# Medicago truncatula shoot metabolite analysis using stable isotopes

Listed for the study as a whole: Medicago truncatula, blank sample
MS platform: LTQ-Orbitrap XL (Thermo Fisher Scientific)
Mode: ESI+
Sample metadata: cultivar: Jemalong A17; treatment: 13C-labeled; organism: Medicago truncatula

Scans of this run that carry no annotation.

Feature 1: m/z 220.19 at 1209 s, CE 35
vs 50-100%:
159.07,176.16
s 20-50%:
160.14,177.21
m 5-20%:
116.16,161.16,184.15,202.18,203.11
w 0-5%:
87.12,88.01,115.19,131.10,132.16,141.14,178.24,190.87,210.90

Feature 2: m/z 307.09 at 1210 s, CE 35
vs 50-100%:
289.05,290.08
s 20-50%:
261.12
m 5-20%:
175.12,262.11
w 0-5%:
157.11,203.14,245.23,271.17

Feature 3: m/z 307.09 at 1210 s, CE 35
vs 50-100%:
290.11
s 20-50%:
262.05
w 0-5%:
175.18,203.14,245.16,246.20,272.09

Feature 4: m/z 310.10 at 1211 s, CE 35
vs 50-100%:
292.13
s 20-50%:
264.06
m 5-20%:
291.22
w 0-5%:
175.18,203.23,247.21

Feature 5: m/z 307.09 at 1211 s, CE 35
vs 50-100%:
291.13
s 20-50%:
263.16
m 5-20%:
290.24
w 0-5%:
175.21,203.14,246.15,262.17

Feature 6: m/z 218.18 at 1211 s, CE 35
vs 50-100%:
159.15,176.15
s 20-50%:
160.18,177.19
m 5-20%:
115.10,116.12,158.34,161.22,184.12,202.23
w 0-5%:
87.07,88.11,130.25,131.19,141.17,178.24,190.93,203.20

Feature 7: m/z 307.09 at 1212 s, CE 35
vs 50-100%:
289.13,290.07
s 20-50%:
261.14
m 5-20%:
262.13
w 0-5%:
157.23,175.15,203.12,245.21,271.13

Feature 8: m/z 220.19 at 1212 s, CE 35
vs 50-100%:
159.11,176.16
s 20-50%:
160.10,177.21
m 5-20%:
116.16,161.29,184.20,202.16
w 0-5%:
87.02,88.03,115.16,130.13,131.18,141.20,178.22,190.97,203.18,210.98

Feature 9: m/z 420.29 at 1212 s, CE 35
vs 50-100%:
220.23,359.24,404.31
s 20-50%:
219.21,221.32,313.04,313.92,358.37,377.20,386.32
m 5-20%:
238.24,312.03,329.36,330.54,378.38,403.50,405.29,413.09

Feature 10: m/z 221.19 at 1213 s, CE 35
vs 50-100%:
160.21,177.18
s 20-50%:
161.14
m 5-20%:
88.08,116.15,159.49,178.24,185.24,190.97,191.81,203.16,211.96
w 0-5%:
114.15,117.13,131.14,132.21,142.15,204.08

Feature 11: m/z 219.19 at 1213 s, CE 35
vs 50-100%:
158.13,159.18,175.20,176.18
m 5-20%:
87.04,115.06,116.14,160.15,177.13,183.15,201.18
w 0-5%:
88.07,113.10,114.11,130.06,131.21,189.84,202.19

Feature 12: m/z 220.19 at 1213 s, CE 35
vs 50-100%:
159.09,160.10,176.12,177.20
s 20-50%:
158.27,161.13,175.20
m 5-20%:
86.99,87.96,115.11,116.12,131.18,178.22,183.32,190.89,191.75,201.17,202.13

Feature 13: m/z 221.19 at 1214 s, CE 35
vs 50-100%:
160.09,177.17
s 20-50%:
161.16
m 5-20%:
88.09,178.18,185.27,190.92,191.85,203.15,211.95
w 0-5%:
116.18,117.10,131.16,132.25,142.18,175.23,189.74,204.17

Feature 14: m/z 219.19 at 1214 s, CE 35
vs 50-100%:
158.26,159.17,175.16,176.14
m 5-20%:
87.09,114.11,115.10,116.15,157.32,160.13,177.17,183.14,201.16
w 0-5%:
88.01,113.13,130.17,131.08,141.14

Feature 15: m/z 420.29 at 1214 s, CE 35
vs 50-100%:
219.08,220.25,359.31,404.36
s 20-50%:
221.25,238.20,313.40,329.57,358.36,377.23
m 5-20%:
236.66,237.32,314.46,330.55,338.20,376.26,378.31,403.51

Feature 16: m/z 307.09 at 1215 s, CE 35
vs 50-100%:
289.07
s 20-50%:
261.08
w 0-5%:
175.17,203.21,245.18,271.05

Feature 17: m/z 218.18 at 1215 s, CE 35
vs 50-100%:
159.18,160.14,176.15,177.22
s 20-50%:
158.14,161.16,175.18
m 5-20%:
116.15,178.17,183.36,184.18,189.89,190.91,198.41,199.36,202.19,203.17,212.16

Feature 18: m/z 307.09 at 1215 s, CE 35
vs 50-100%:
289.14
s 20-50%:
261.13
w 0-5%:
175.13,203.16,245.17,271.17

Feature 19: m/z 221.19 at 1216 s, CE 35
vs 50-100%:
160.16,177.14
s 20-50%:
161.13
m 5-20%:
116.14,159.28,162.04,163.03,175.09,178.19,183.96,185.24,189.89,190.96,191.92,192.94,203.20,211.96
w 0-5%:
88.00

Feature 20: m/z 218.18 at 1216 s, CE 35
vs 50-100%:
158.17,159.19,175.25,176.23
s 20-50%:
201.15
m 5-20%:
87.05,114.05,115.11,130.09,157.23,160.14,177.22,182.40,183.22,190.27,191.19,198.49,209.81

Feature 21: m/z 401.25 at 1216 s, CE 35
vs 50-100%:
190.12,191.07,192.08
s 20-50%:
173.11,235.13,236.16,356.97,357.90,384.57,385.32
m 5-20%:
144.14,172.16,189.03,217.17,218.17,370.31,386.17,386.98

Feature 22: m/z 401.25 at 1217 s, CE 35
vs 50-100%:
234.07,235.07,236.08
s 20-50%:
190.13,191.12,217.08,218.08,237.04
m 5-20%:
144.16,173.23,192.12,199.25,216.08,219.17,357.13,358.03,384.18,385.20

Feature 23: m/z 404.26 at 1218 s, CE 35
vs 50-100%:
191.17,192.09
s 20-50%:
173.09,357.96,358.98
m 5-20%:
174.13,190.18,193.17,236.16,237.14,341.30,360.28,361.27,372.36,386.03,387.12,387.73,395.08

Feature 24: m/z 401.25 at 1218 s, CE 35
vs 50-100%:
188.90,190.07,191.12,235.05,355.95,357.07,384.43
s 20-50%:
172.11,192.17,216.16,217.19,234.11,236.10,370.19,383.44,385.46,392.69
m 5-20%:
369.35

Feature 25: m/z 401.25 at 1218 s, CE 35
vs 50-100%:
190.05,234.11,383.07
s 20-50%:
188.07,189.02,191.18,216.16,233.24,235.06,355.20,356.00,369.18
m 5-20%:
143.20,172.17,215.13,217.22,354.59,384.37

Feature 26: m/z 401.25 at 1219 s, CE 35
vs 50-100%:
234.03,235.06,236.06
s 20-50%:
216.28,217.13,218.09
m 5-20%:
143.21,144.12,190.12,191.11,192.15,219.10,237.09,356.26,357.17,358.10,384.26,385.20

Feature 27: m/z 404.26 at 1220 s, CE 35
vs 50-100%:
191.08,192.15,386.32
s 20-50%:
173.22,236.15,237.21,358.03,359.10,387.31,394.60
m 5-20%:
174.12,190.13,193.25,218.14,219.18,235.28,372.13,385.22

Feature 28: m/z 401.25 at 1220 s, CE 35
vs 50-100%:
190.19,234.29,235.14,236.04,357.18,384.26,385.17,392.68
s 20-50%:
172.15,189.12,191.14,217.02,233.47,356.03,360.91,370.30,383.32,393.63

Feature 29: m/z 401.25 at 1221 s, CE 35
vs 50-100%:
234.16,369.36,383.18
s 20-50%:
190.15,233.21,235.19,255.05,355.08,356.03,385.12,392.04
m 5-20%:
189.20,216.03,236.02,339.31,368.30,370.55,384.21

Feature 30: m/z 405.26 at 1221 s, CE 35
vs 50-100%:
192.11,236.96,387.17
s 20-50%:
193.19,219.17,219.95,238.06,359.21,360.28,373.27,388.14,395.94
m 5-20%:
174.20,342.30,372.38,388.77,389.47,396.95

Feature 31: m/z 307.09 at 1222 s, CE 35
vs 50-100%:
289.06,290.06
s 20-50%:
261.10
m 5-20%:
175.17,262.16
w 0-5%:
130.14,157.18,203.13,221.18,245.28,271.13

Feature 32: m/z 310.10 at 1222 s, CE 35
vs 50-100%:
292.06
s 20-50%:
264.07
w 0-5%:
175.16,203.10,247.15

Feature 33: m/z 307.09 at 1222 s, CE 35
vs 50-100%:
290.02
s 20-50%:
262.14
w 0-5%:
175.18,203.14,245.18,246.16,261.19,272.04

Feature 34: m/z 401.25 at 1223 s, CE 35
vs 50-100%:
385.22
s 20-50%:
191.05,217.36,235.23,236.09,357.17,358.16,394.09
m 5-20%:
189.99,218.19,234.53,340.20,362.08,370.18,371.08,380.62,386.04,386.77

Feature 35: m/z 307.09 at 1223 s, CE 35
vs 50-100%:
291.09
s 20-50%:
263.05
m 5-20%:
290.23
w 0-5%:
175.08,203.18,246.31,273.15

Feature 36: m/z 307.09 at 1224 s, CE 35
vs 50-100%:
289.05,290.11
s 20-50%:
261.12
m 5-20%:
175.14,262.15
w 0-5%:
157.16,203.18,221.25,245.20,271.11

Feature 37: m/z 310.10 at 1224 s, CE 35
vs 50-100%:
292.04
s 20-50%:
264.09
w 0-5%:
175.16,203.12,247.20,274.10

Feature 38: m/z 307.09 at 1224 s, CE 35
vs 50-100%:
290.04
s 20-50%:
262.15
w 0-5%:
175.15,203.19,245.13,246.16,261.26

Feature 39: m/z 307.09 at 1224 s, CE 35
vs 50-100%:
291.10
s 20-50%:
263.26,290.38
w 0-5%:
175.22,203.16,246.23,262.29,273.16

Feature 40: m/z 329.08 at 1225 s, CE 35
vs 50-100%:
285.11
m 5-20%:
311.07
w 0-5%:
243.21,267.19,283.35,306.86

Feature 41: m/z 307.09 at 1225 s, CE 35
vs 50-100%:
289.05,290.13
s 20-50%:
261.12
m 5-20%:
175.17,245.07,262.10
w 0-5%:
157.21,203.24,221.16,246.15,271.14

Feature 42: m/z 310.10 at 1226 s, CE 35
vs 50-100%:
292.05
s 20-50%:
264.16
w 0-5%:
175.14,203.15,247.13,263.34

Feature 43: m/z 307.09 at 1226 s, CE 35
vs 50-100%:
290.02
s 20-50%:
262.08
w 0-5%:
175.13,203.16,245.24

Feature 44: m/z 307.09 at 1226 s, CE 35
vs 50-100%:
291.09
s 20-50%:
263.04
w 0-5%:
175.13,203.22,246.15,273.20

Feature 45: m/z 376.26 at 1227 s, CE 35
vs 50-100%:
162.85,274.29,275.17
m 5-20%:
163.96,224.98,229.25,273.39,318.23,329.74,330.78,357.46,358.29,367.02
w 0-5%:
169.14,313.25,314.08,343.18,359.33

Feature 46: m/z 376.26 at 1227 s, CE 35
vs 50-100%:
162.87,274.14,275.06
m 5-20%:
163.82,169.05,273.30,313.27,318.20,329.21,330.02,331.07,343.06,357.22,358.28,359.18,367.15
w 0-5%:
229.12,360.17

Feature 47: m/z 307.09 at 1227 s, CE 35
vs 50-100%:
289.11
s 20-50%:
261.08
w 0-5%:
157.20,175.25,203.26,221.19,245.15,271.15

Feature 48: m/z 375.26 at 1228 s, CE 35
vs 50-100%:
162.87,274.08
s 20-50%:
273.17
m 5-20%:
223.90,317.26,328.74,329.94,357.20
w 0-5%:
107.09,168.03,222.90,228.11,229.16,238.15,342.24,343.38,358.21,363.08

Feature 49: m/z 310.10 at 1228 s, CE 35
vs 50-100%:
292.08
s 20-50%:
264.10
w 0-5%:
175.06,203.12,247.10

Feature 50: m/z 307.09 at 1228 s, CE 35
vs 50-100%:
291.08
s 20-50%:
263.15
w 0-5%:
175.07,203.24,246.14,262.27,273.20,292.10,299.79

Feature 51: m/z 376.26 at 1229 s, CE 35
vs 50-100%:
162.91,274.02,275.00
m 5-20%:
162.25,164.12,169.20,224.84,273.21,330.00,330.99,357.40,358.22
w 0-5%:
223.95,276.08,328.97,343.27,344.21,366.47

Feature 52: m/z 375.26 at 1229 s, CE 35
vs 50-100%:
162.84,274.04
s 20-50%:
273.15
m 5-20%:
168.11,224.00,328.97,329.95,342.15,357.47,365.83
w 0-5%:
107.04,163.84,167.14,238.21,272.31,318.23,343.22,356.46

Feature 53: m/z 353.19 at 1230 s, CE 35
vs 50-100%:
185.22,297.26
s 20-50%:
296.24
m 5-20%:
308.24,311.27,329.09,335.24
w 0-5%:
147.09,186.31,191.11,233.30,271.30,307.23,312.39,330.13,334.36,336.15,344.35

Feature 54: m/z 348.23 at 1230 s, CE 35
vs 50-100%:
162.87,330.32,330.99
s 20-50%:
107.12,138.07,243.09,257.05,275.10
m 5-20%:
228.19,256.18,274.17,292.20,304.31,329.36
w 0-5%:
193.20,224.41,225.22,313.05

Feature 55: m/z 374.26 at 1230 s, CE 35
vs 50-100%:
162.84,273.04
s 20-50%:
272.09,356.12
m 5-20%:
107.15,166.99,223.16,328.84,330.09,341.15,342.23,365.18
w 0-5%:
222.40,311.21,327.67,333.23,344.46,351.02

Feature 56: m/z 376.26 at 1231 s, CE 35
vs 50-100%:
162.91,274.10,275.05
m 5-20%:
163.98,224.88,272.99,330.05,331.07,343.27,344.31,357.24,358.29,359.38
w 0-5%:
162.17,224.00,329.05,342.26,367.56

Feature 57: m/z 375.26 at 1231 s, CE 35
vs 50-100%:
162.87,274.10
s 20-50%:
272.95
m 5-20%:
167.83,223.85,329.30,330.22,342.19,343.36,357.13
w 0-5%:
107.03,150.08,163.77,337.92,356.23,358.74,365.60,366.22

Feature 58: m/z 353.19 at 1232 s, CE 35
vs 50-100%:
185.15,297.22
s 20-50%:
296.18
m 5-20%:
308.20,311.24,329.04,335.23
w 0-5%:
129.16,186.26,191.25,265.21,307.30,312.31,317.21,330.05,334.55,336.24,344.30

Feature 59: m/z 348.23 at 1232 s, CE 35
vs 50-100%:
257.03,330.92
s 20-50%:
162.98,275.00,330.19
m 5-20%:
107.02,137.95,162.34,223.90,225.11,228.22,239.12,243.08,256.16,273.97,292.31,303.21,329.29

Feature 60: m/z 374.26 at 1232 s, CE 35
vs 50-100%:
272.99
s 20-50%:
162.93,342.32,356.33
m 5-20%:
222.80,271.83,327.98,328.99,330.12,341.20,355.44,357.35,364.96
w 0-5%:
107.09,164.00,166.96,211.99,286.23

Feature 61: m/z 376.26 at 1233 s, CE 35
vs 50-100%:
162.87,274.07,275.06
s 20-50%:
273.21,357.23,358.35
m 5-20%:
224.85,291.85,313.06,329.57,330.38,331.21,340.22,342.28,343.24,344.21,359.23,365.93

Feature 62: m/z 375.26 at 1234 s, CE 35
vs 50-100%:
274.09
s 20-50%:
162.95,272.95,342.17,357.26
m 5-20%:
162.33,223.73,329.15,330.13,339.25,343.37,356.23,358.40,365.83,366.70
w 0-5%:
106.93,238.23,352.94

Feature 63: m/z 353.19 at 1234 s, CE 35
vs 50-100%:
185.23,297.18
s 20-50%:
296.20,311.20,329.08,335.22
m 5-20%:
186.18,308.25,312.27,317.19,330.06
w 0-5%:
279.05,307.25,321.44,328.46,334.48,343.64,344.34

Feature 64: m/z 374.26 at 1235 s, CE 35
vs 50-100%:
273.12,341.16,356.20
s 20-50%:
162.68,329.12,338.11,342.16,357.37,364.74
m 5-20%:
272.15,328.29,330.15,339.04,350.95,353.62,355.55,358.53,365.59

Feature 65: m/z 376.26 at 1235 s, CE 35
vs 50-100%:
162.95,274.04,275.04,344.30,357.26,358.18,359.18
s 20-50%:
313.22,329.29,330.27,331.15,339.37,340.30,342.26,343.19,345.33,356.63,366.70

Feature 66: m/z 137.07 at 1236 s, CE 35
vs 50-100%:
90.03
m 5-20%:
95.11,105.35,114.18,120.10,127.77
w 0-5%:
81.11,90.97,97.95,109.07,115.02,116.22,118.95,123.64,125.12,137.04

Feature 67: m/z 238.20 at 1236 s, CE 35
vs 50-100%:
193.09,210.18,220.14
s 20-50%:
196.15,202.21,209.28,223.22
m 5-20%:
131.13,132.05,133.09,141.13,142.19,160.19,161.17,184.24,197.00,217.37,229.00

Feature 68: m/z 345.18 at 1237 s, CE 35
vs 50-100%:
255.88
s 20-50%:
329.61
m 5-20%:
238.23
w 0-5%:
148.99,150.02,210.28,237.44,256.92,273.18,274.08,302.25,304.60,309.77,310.59,311.40,315.23,328.59,337.95

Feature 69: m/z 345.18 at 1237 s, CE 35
vs 50-100%:
254.95
s 20-50%:
328.64
m 5-20%:
237.17
w 0-5%:
165.21,208.20,209.14,272.05,283.09,284.33,301.14,302.29,310.04,311.14,327.57,336.86

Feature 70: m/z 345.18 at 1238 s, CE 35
vs 50-100%:
255.22,256.06
s 20-50%:
329.01,329.89
m 5-20%:
237.09,238.18,254.51,328.28
w 0-5%:
166.15,209.21,223.19,272.09,273.13,301.23,302.26,304.47,310.26,311.20

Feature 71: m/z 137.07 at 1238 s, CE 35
vs 50-100%:
89.97
m 5-20%:
119.97,127.79
w 0-5%:
81.03,90.99,95.01,98.03,105.38,106.09,109.13,114.26,116.14,119.01,123.15,125.18

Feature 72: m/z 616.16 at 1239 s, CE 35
vs 50-100%:
256.26,257.24,258.18
s 20-50%:
255.16,259.15,260.11
m 5-20%:
261.27,436.21,437.18,438.25,439.34
w 0-5%:
262.14,263.20,440.25,441.24,442.14,599.12,600.33

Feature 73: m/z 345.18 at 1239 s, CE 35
vs 50-100%:
255.06
s 20-50%:
254.45,328.25,328.87
m 5-20%:
237.17
w 0-5%:
164.21,165.18,166.22,208.23,209.17,222.16,236.56,272.29,283.18,301.24,310.21,327.39,337.29

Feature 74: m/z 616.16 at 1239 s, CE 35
vs 50-100%:
255.16,256.17,257.18,258.19,259.15
s 20-50%:
260.11
m 5-20%:
261.17,435.18,436.23,437.24,438.17,598.33,599.23
w 0-5%:
262.15,439.42,440.20,441.21,449.24
